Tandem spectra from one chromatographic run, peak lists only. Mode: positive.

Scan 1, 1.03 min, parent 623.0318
strong (>30%): 477.9886 540.0055 558.0162 623.0321
medium (5-30%): 289.9422 331.9528 351.9580 393.9692 413.9756 415.9702 455.9877 457.9812 475.9941 541.0101
weak (<5%): 269.9379 290.9274 333.9519 353.9543 373.9646 478.9847

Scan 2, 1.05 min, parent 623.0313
strong (>30%): 477.9892 540.0060 558.0169 623.0323
medium (5-30%): 287.9474 289.9436 331.9537 351.9593 393.9702 413.9759 415.9726 455.9888 457.9830 475.9924 541.0081
weak (<5%): 269.9378 290.9276 291.9389 329.9583 333.9489 352.9457 353.9561 373.9639 391.9774 395.9654 478.9850 559.0186

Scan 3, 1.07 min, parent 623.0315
strong (>30%): 477.9886 540.0060 558.0161 623.0323
medium (5-30%): 287.9483 289.9428 291.9413 331.9530 351.9613 353.9549 393.9699 413.9766 415.9736 455.9875 457.9846 475.9930 541.0092
weak (<5%): 125.9957 269.9398 290.9264 329.9589 333.9482 352.9428 373.9656 395.9663 478.9838 559.0193

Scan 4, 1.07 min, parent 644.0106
strong (>30%): 602.0198 644.0126
medium (5-30%): 164.9295 237.0688 339.0355 373.9690 383.0059 443.8307 479.0050 518.0048 538.9072 540.0143 601.9788 603.0296 617.9575 622.0237 637.9831
weak (<5%): 304.1307 315.1465 370.8814 391.9844 542.0116

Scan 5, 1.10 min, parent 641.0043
strong (>30%): 602.0268
medium (5-30%): 250.9845 251.0886 336.1237 365.0319 455.9911 457.9769 527.8621 539.9919 582.0066 601.9699 603.0358 641.0065

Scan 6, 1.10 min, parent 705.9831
strong (>30%): 602.0255 644.0116 705.9811
medium (5-30%): 204.9670 239.0923 356.8518 357.9396 405.0978 435.9873 492.9985 578.9555 582.0294 603.0030 622.0168 635.4813 644.9999 657.9852 686.9677

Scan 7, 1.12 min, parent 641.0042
strong (>30%): 602.0195
medium (5-30%): 189.0857 221.0383 281.1568 337.1817 353.9605 435.9818 517.9991 542.0103 582.0247 603.0333 604.0352

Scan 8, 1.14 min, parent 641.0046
strong (>30%): 602.0219
medium (5-30%): 257.0342 408.1273 413.0537 508.9321 517.9776 519.9871 539.9954 544.9185 562.0175 582.0288 601.9237 603.0234 604.0215 641.0055

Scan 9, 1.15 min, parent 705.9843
strong (>30%): 602.0250 644.0143 705.9779
medium (5-30%): 121.1006 127.0477 204.0211 241.0992 282.9560 294.0397 310.1862 375.2197 395.8498 463.1180 582.0228 603.0258 622.0272 685.9776

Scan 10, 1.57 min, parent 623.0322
strong (>30%): 477.9892 540.0056 558.0162 623.0314
medium (5-30%): 289.9445 331.9553 351.9601 393.9707 413.9753 415.9711 455.9873 457.9832 475.9932 541.0076
weak (<5%): 125.9964 269.9371 287.9481 290.9291 291.9388 329.9589 333.9496 352.9420 353.9549 373.9656 395.9655 478.9884 559.0186

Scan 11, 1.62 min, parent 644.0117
strong (>30%): 602.0250 644.0109
medium (5-30%): 203.0912 204.9720 206.0882 252.0248 277.0675 330.9535 331.9502 342.9635 370.2659 371.9694 455.9925 457.9859 501.9906 506.7921 518.0109 537.1449 540.0054 542.0111 562.0189 575.9733 582.0197 603.0298 619.9764 623.9489 639.9650 641.9907
weak (<5%): 185.0243 237.0994 274.8982 639.8626

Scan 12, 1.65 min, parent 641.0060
strong (>30%): 602.0263
medium (5-30%): 455.9863 582.0077 583.0187 603.0419 622.0322 641.0057
weak (<5%): 197.0748 271.9901 293.0713 312.8990 323.0320 349.9681 361.0949 399.1516 471.1429 518.0095 519.9988 539.9886 540.0225 631.0057

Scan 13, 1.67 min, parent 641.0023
strong (>30%): 602.0249 641.0034
medium (5-30%): 323.0089 385.2432 518.0051 540.0055 582.0177 603.0283 622.0282
weak (<5%): 317.0882 319.6587 327.9988 369.1224 523.1394 583.0258 601.9690 619.9687 631.0247 637.9766

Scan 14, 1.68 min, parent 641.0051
strong (>30%): 602.0251
medium (5-30%): 273.0425 355.9614 518.0106 582.0153 603.0302 604.0598 622.0250 637.9929 640.9985
weak (<5%): 124.0034 245.0642 276.1115 310.9796 328.9973 337.1995 375.1691 396.0467 417.0689 433.1573 540.0192 571.0838 573.9979

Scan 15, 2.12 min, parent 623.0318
strong (>30%): 477.9894 540.0060 558.0167 623.0327
medium (5-30%): 289.9435 331.9522 351.9601 353.9558 393.9696 395.9666 413.9763 415.9705 455.9868 457.9828 475.9932 541.0090
weak (<5%): 125.9960 269.9364 287.9456 290.9275 291.9402 329.9586 333.9482 373.9636 478.9868 559.0208

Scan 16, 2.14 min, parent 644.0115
strong (>30%): 602.0218 644.0074
medium (5-30%): 168.0067 208.9740 209.9647 223.9947 266.0183 269.9373 271.9375 276.0441 297.1282 334.9296 363.1306 371.8692 376.0302 393.9796 412.9629 517.9965 520.0135 538.0104 539.0109 539.9880 542.0121 582.0031 583.0249 603.0419 604.0162 622.0382 631.0195 637.9670

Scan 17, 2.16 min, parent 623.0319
strong (>30%): 477.9887 540.0061 558.0172 623.0322
medium (5-30%): 289.9437 290.9296 331.9532 351.9595 393.9698 413.9767 415.9702 455.9868 457.9821 475.9927 541.0079
weak (<5%): 269.9379 287.9472 291.9389 329.9587 353.9549 373.9653 395.9651 478.9888 559.0210

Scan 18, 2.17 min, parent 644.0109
strong (>30%): 602.0247 644.0154
medium (5-30%): 133.0619 262.1069 268.9570 291.1645 295.0953 312.0377 331.9487 350.8690 361.0784 404.9222 442.0796 454.0282 456.9931 478.0038 502.0026 517.9813 538.0055 539.0187 540.0225 541.0065 582.0148 597.9667 598.0240 603.0261

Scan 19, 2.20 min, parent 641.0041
strong (>30%): 602.0219
medium (5-30%): 339.9977 393.9717 537.9987 542.0041 581.9973 603.0349 640.9998
weak (<5%): 178.0859 241.9522 289.9973 425.0446 435.0852 435.9550 563.0172 598.2307 604.0444

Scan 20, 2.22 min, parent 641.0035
strong (>30%): 602.0203
medium (5-30%): 540.0031 582.0120 603.0294
weak (<5%): 247.0938 301.0862 349.9974 375.2145 435.0103 451.0182 502.1676 538.0112 619.9515 633.8121 636.1183

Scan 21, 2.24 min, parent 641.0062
strong (>30%): 602.0245
medium (5-30%): 299.0566 518.0116 582.0240 603.0234 641.0107
weak (<5%): 221.1442 239.1314 268.0385 292.0254 352.1123 466.2395 562.0021 597.9503 603.0758 605.0463

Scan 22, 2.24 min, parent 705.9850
strong (>30%): 644.0103 705.9810
medium (5-30%): 218.0791 280.0549 303.1434 328.0951 356.0964 364.0798 380.9851 381.9515 393.9591 595.0416 602.0319 603.0272 611.9731 622.0271 645.0217 646.0080 685.9709

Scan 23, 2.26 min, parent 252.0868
strong (>30%): 178.0534
medium (5-30%): 105.0783 123.0878 138.9584 141.0672 145.0815 148.0036 149.0259 153.0826 163.0775 164.0586 166.0516 167.0597 168.9792 179.0556 201.1612 206.0804 207.0875 210.0117 217.9999 228.9639 234.0787
weak (<5%): 134.1058 233.0873

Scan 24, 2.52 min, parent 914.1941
strong (>30%): 293.1701
medium (5-30%): 291.1161 291.1577 294.1716 295.0839 295.1805 301.0712 644.0092
weak (<5%): 124.9697 144.0538 177.1015 242.1456 243.1306 275.1633 296.1617 355.0658 386.0031 488.0342 549.0103 622.0249 623.0358 645.0103

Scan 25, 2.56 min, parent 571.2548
strong (>30%): 293.1703 301.0722
medium (5-30%): 191.0769 213.1163 253.0425 265.0330 291.1116 291.1678 293.0987 294.1727 295.1085 295.1468 301.0271 302.0777 303.0712 323.1929
weak (<5%): 116.0795 136.0776 146.0659 149.0168 154.1600 190.0599 193.0892 194.0493 226.0251 229.1178 232.0563 248.1536 257.0767 260.1163 285.0565 295.1848 309.1854 357.1735 515.1597 536.2459

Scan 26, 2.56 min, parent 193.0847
strong (>30%): 135.0490
medium (5-30%): 107.0561 108.0480 108.0826 108.9581 109.0710 110.0757 110.1061 121.0701 130.0819 139.0370 144.0489 147.0625 147.0846 148.0489 149.0532 149.0845 150.0959 157.1059 161.0079 164.1027 172.0771 177.0585 191.0262 193.0812

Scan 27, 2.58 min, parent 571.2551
strong (>30%): 293.1721 301.0709
medium (5-30%): 98.9816 146.0728 149.8163 185.0958 212.1105 213.1225 215.0844 220.0446 227.0244 259.0999 261.0980 279.0845 292.1683 302.0747 307.9643 319.0407 320.0019 323.1882 344.1960 353.2188 364.0598 440.2558 490.0143 502.1709 541.1573

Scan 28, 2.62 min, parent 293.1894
strong (>30%): 202.1077
medium (5-30%): 102.0959 123.1196 129.1074 132.0605 145.0544 162.0775 203.1068 219.0319 228.1180
weak (<5%): 96.0462 103.0985 105.0739 120.0881 121.1069 128.1117 141.0717 159.1252 163.0773 163.1083 176.0385 188.9756 192.0296 197.0146 197.1260 201.8488 215.0264 229.1289 229.2224 230.1223 236.9152 243.0722 257.1075 270.9812 271.0522 291.1017

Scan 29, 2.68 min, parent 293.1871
strong (>30%): 102.0979 202.1096
medium (5-30%): 121.1009 123.1238 137.0943 145.0505 147.0880 157.0976 158.0809 159.0816 164.0383 168.8867 171.1236 177.0490 193.1371 202.0443 202.0767 203.1163 204.1105 205.0467 214.0648 215.0714 216.0075 217.0890 228.1275 229.1532 232.0531 237.1171 243.0330 245.0688 272.1695 274.1067 275.0060 275.1226 278.0571 291.1488

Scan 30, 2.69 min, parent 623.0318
strong (>30%): 477.9884 540.0057 558.0159 623.0322
medium (5-30%): 289.9435 331.9535 351.9599 353.9543 393.9694 413.9766 415.9723 455.9871 457.9815 475.9942 541.0090
weak (<5%): 125.9956 291.9395 311.9460 329.9571 333.9484 373.9623 395.9658 478.9878 559.0209

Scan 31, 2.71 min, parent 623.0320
strong (>30%): 477.9892 540.0060 558.0159 623.0319
medium (5-30%): 289.9429 331.9534 351.9594 393.9702 413.9760 415.9721 455.9870 457.9837 475.9930 478.9864 541.0082
weak (<5%): 125.9945 269.9377 287.9471 329.9582 333.9492 353.9556 373.9634 395.9650 559.0204

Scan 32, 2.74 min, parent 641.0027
strong (>30%): 602.0199 640.9971
medium (5-30%): 177.0890 213.1203 215.1468 219.1364 221.0877 229.1167 285.1185 300.0681 310.1829 324.1581 329.1273 333.0638 371.1868 373.9609 375.1977 393.2310 422.2311 455.9886 462.1140 485.1908 491.1052 495.0649 506.0620 510.9502 526.2385 540.0120 541.0028 582.0140 582.6937 603.0168 622.0311 637.9372

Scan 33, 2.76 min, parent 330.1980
strong (>30%): 110.0772 166.0624 171.1524 173.1331 209.1402 233.1425 237.1355 261.1379 279.1488 284.0910
medium (5-30%): 111.0781 116.0767 116.1132 133.1051 140.0775 144.1057 147.1172 148.0553 162.0705 169.1373 178.0472 183.0996 185.1291 186.1219 199.1462 213.1047 213.1564 216.1415 218.1265 220.1082 224.1356 231.1682 238.1421 251.1443 294.1837 330.2004

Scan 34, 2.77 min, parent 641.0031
strong (>30%): 602.0203
medium (5-30%): 98.1049 179.1113 188.1677 212.0953 216.1254 253.1302 269.9351 276.1537 284.0991 299.0888 309.0935 320.1707 321.1163 326.1663 327.0599 342.1438 355.2308 365.1131 367.1652 369.1431 397.1842 398.1015 410.0904 468.1669 518.0217 519.9861 562.0241 578.3929 582.0242 583.0180 603.0219 621.9552 622.0381 638.2424 641.0018

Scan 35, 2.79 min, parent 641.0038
strong (>30%): 602.0334
medium (5-30%): 168.0695 196.0572 215.1371 229.1549 241.1378 252.0912 261.1177 293.1752 294.1719 311.9082 312.1492 333.1143 368.2675 369.1964 376.1287 398.0966 436.1622 439.0898 452.0522 453.9815 455.9777 471.6559 477.9884 521.1570 521.9844 526.2269 540.0134 561.9862 582.0212 603.0263 607.1662 621.9592 622.0276 637.9710 641.0002

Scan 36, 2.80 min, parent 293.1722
strong (>30%): 293.1721
medium (5-30%): 275.1602 276.1692
weak (<5%): 101.0274 110.0784 120.0896 123.1165 129.1037 130.1029 131.0793 141.0036 141.1053 145.0545 160.9855 162.0047 164.0441 164.9241 166.0886 172.0857 178.0508 178.1315 182.1510 183.0213 186.1068 202.1087 203.1100 204.0360 213.0914 215.0401 220.0638 223.0601 252.0656 257.1464 259.0678 261.0541 277.1707

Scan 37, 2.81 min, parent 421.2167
strong (>30%): 133.0524 262.1302
medium (5-30%): 144.1038 178.0503 204.0900 216.1227 220.0983 244.1182 260.1055 263.1311 331.2202
weak (<5%): 108.9657 120.0873 126.0596 151.0436 157.0879 163.0798 167.1225 169.1698 171.0816 171.1044 193.0202 214.1237 227.1152 229.0320 231.1428 236.1236 249.0871 260.0606 265.0622 273.0415 274.0836 280.1288 290.1033 293.1721 347.1348

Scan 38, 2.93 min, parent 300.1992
strong (>30%): 102.0956 123.1198 202.1087 216.1239 239.0891
medium (5-30%): 115.0449 116.1186 121.0318 124.1256 129.0952 144.0710 145.0513 149.0654 151.0866 159.0659 160.0813 177.0948 184.1718 187.1468 193.1377 203.1093 213.1203 215.1441 217.0647 217.1198 219.0538 221.0358 228.1279 229.0638 240.0652 242.1378 245.1490 256.1946 263.1631 264.1523 285.1866

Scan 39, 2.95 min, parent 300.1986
strong (>30%): 102.0954 123.1200 143.1205 145.0527 159.0676 202.1092 216.1251
medium (5-30%): 103.1002 109.0697 109.1060 115.0437 120.0886 143.0989 144.0683 144.1069 149.0594 177.0962 184.1767 189.1238 191.1160 193.1432 195.1164 203.1133 204.1158 215.1456 217.1301 218.1348 219.1412 228.1298 239.0851 240.0914 241.1459 245.1502 247.0879 256.1900 284.1852

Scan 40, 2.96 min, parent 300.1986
strong (>30%): 102.0958 123.1214 159.0671 202.1072 216.1246
medium (5-30%): 103.0992 115.0435 120.0851 124.1264 128.1126 143.0925 143.1200 145.0530 146.0602 149.0555 160.0705 162.0761 171.1109 173.1469 177.0920 184.1708 187.1459 189.1280 193.1439 203.1164 217.1309 227.1346 228.1222 239.0890 240.0971 241.1408 242.1981 243.0797 245.1472
weak (<5%): 169.0990 199.1414

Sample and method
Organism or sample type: Trachymyrmex septentrionalis
Acquired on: impact
Extract: dichloromethane-methanol 2:1
Treatment: Trichoderma sp. JKS1879
Data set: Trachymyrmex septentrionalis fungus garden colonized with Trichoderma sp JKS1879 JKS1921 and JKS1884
